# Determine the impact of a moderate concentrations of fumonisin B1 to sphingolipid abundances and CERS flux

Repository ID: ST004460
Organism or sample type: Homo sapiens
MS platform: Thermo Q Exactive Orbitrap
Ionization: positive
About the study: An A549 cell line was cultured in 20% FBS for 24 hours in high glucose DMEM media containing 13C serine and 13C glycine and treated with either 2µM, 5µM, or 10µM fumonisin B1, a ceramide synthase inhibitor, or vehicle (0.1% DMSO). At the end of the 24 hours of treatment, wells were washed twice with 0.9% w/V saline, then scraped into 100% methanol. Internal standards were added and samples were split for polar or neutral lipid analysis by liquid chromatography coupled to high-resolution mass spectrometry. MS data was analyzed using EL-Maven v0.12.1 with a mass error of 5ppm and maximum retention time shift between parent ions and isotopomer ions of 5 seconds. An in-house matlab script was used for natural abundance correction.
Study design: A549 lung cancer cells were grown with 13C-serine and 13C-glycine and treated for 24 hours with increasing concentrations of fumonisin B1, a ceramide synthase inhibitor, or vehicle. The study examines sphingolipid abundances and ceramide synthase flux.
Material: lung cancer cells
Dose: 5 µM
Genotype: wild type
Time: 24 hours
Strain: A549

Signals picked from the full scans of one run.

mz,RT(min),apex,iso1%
1796.104,11.02,1.7e6,124
716.522,11.02,1.3e6,45
2235.937,11.02,5.3e5,-
1772.104,11.02,4.3e5,-
735.570,11.02,3.4e5,-
746.250,11.02,3.1e5,-
724.321,11.02,3.0e5,-
756.290,11.02,2.8e5,-
425.362,11.02,2.4e5,-
836.594,11.02,2.0e5,-
836.544,11.02,1.5e6,65
828.554,11.02,1.3e6,53
341.305,11.02,9.9e5,26
791.307,11.02,6.2e5,-
624.593,11.02,4.5e5,49
952.833,11.02,4.2e5,-
1579.083,11.02,4.1e5,-
583.324,11.02,4.0e5,-
924.792,11.02,2.3e5,-
857.574,11.02,1.9e5,-
1726.110,11.03,1.3e6,71
1676.102,11.03,8.0e5,-
1791.651,11.03,5.5e5,65
447.346,11.03,5.2e5,-
869.554,11.03,4.3e5,-
972.802,11.03,4.0e5,-
862.625,11.03,3.5e5,-
607.566,11.03,3.0e5,-
874.274,11.03,2.8e5,-
1641.097,11.03,2.8e5,-
561.560,11.03,2.2e5,-
792.578,11.04,9.6e5,54
531.462,11.04,6.8e5,-
714.280,11.04,3.2e5,-
1723.097,11.04,3.1e5,-
760.301,11.04,1.9e5,-
708.554,11.05,9.2e5,51
692.334,11.05,8.2e5,-
1696.163,11.05,4.0e5,134
631.547,11.05,2.3e5,-
334.186,11.05,2.3e5,-
1617.096,11.06,9.5e5,93
925.520,11.06,7.9e5,50
1699.101,11.06,7.8e5,125
1677.105,11.06,6.8e5,-
1675.098,11.06,5.9e5,-
662.512,11.06,4.2e5,47
1580.087,11.06,4.0e5,66
904.824,11.06,3.6e5,-
931.529,11.06,3.2e5,-
479.482,11.06,2.8e5,-
833.574,11.06,2.4e5,-
654.259,11.07,6.9e5,-
1724.098,11.07,5.6e5,105
619.560,11.07,4.1e5,-
1642.099,11.07,2.6e5,-
930.848,11.07,2.5e5,-
922.786,11.08,7.7e5,-
1630.101,11.08,7.5e5,88
776.520,11.08,4.5e5,61
858.280,11.08,4.4e5,-
790.312,11.08,3.7e5,-
664.457,11.08,2.2e5,-
1606.101,11.08,6.4e5,94
714.543,11.08,4.1e5,-
736.586,11.08,3.5e5,-
1656.108,11.08,3.5e5,-
876.290,11.08,3.4e5,-
1603.088,11.08,3.2e5,133
1582.099,11.08,2.4e5,-
756.702,11.08,1.9e5,-
1480.888,11.08,1.9e5,100
759.338,11.09,1.4e6,40
742.538,11.09,1.2e6,-
861.536,11.09,3.6e5,-
1627.091,11.09,3.4e5,127
1760.180,11.09,3.3e5,110
761.201,11.09,2.6e5,-
1647.143,11.09,2.2e5,-
768.494,11.09,2.1e5,-
722.570,11.09,1.9e5,-
868.591,11.10,6.1e5,79
834.526,11.10,6.0e5,63
872.770,11.10,4.7e5,-
1671.146,11.10,4.6e5,106
923.789,11.10,4.5e5,-
810.526,11.10,3.8e5,83
1766.141,11.10,3.5e5,-
876.568,11.10,2.9e5,-
789.576,11.10,2.8e5,-
694.480,11.10,2.6e5,-
934.786,11.10,2.2e5,-
878.578,11.11,1.4e6,-
902.817,11.11,1.4e6,-
615.535,11.11,1.4e6,49
892.591,11.11,9.5e5,56
712.491,11.11,8.7e5,39
489.415,11.11,4.4e5,-
851.564,11.11,3.9e5,-
689.494,11.11,3.8e5,-
